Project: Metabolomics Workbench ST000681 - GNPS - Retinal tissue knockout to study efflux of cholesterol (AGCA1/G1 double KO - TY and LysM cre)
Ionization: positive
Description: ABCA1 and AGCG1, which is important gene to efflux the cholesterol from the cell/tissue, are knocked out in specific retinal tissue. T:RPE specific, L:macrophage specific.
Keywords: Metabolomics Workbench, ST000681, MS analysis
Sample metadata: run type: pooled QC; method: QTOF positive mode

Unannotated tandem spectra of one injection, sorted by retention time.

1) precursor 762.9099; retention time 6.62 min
strong (>30%): 184.0732 185.0763
medium (5-30%): 186.0778
weak (<5%): 760.1580 124.9999

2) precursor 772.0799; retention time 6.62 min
strong (>30%): 762.5952 184.0734 761.5894 760.5874
medium (5-30%): 185.0764 763.5940 186.0781
weak (<5%): 723.4946 724.4990 599.5013

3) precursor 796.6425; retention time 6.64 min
strong (>30%): 184.0735 794.6105
medium (5-30%): 185.0765 186.0778
weak (<5%): 794.0772

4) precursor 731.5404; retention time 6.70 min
strong (>30%): 579.5349 184.0730
medium (5-30%): 694.5388
weak (<5%): 590.5186

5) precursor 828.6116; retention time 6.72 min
strong (>30%): 820.6249
medium (5-30%): 184.0737 828.6127
weak (<5%): 786.6058

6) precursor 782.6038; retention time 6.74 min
strong (>30%): 782.5946 726.5444
medium (5-30%): 337.2747 184.0723 585.5242 390.2773
weak (<5%): 445.3673

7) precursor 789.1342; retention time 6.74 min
strong (>30%): 184.0729 185.0760
medium (5-30%): 186.0773 782.5967 726.5485
weak (<5%): 787.0911 124.9995

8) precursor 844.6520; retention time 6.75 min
strong (>30%): 786.6021 810.6037 184.0731
medium (5-30%): 844.6486

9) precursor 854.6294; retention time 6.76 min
strong (>30%): 786.6024
medium (5-30%): 854.6292 844.6486 184.0727 810.6011

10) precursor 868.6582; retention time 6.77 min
strong (>30%): 810.6024 786.6014 860.6147 854.6244
medium (5-30%): 184.0729 868.6540 844.6483

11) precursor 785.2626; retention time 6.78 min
strong (>30%): 718.5767 184.0737
medium (5-30%): 577.5214

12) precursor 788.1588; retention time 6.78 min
strong (>30%): 184.0730 185.0758
medium (5-30%): 186.0774 718.5767 786.0967 785.6085 124.9999
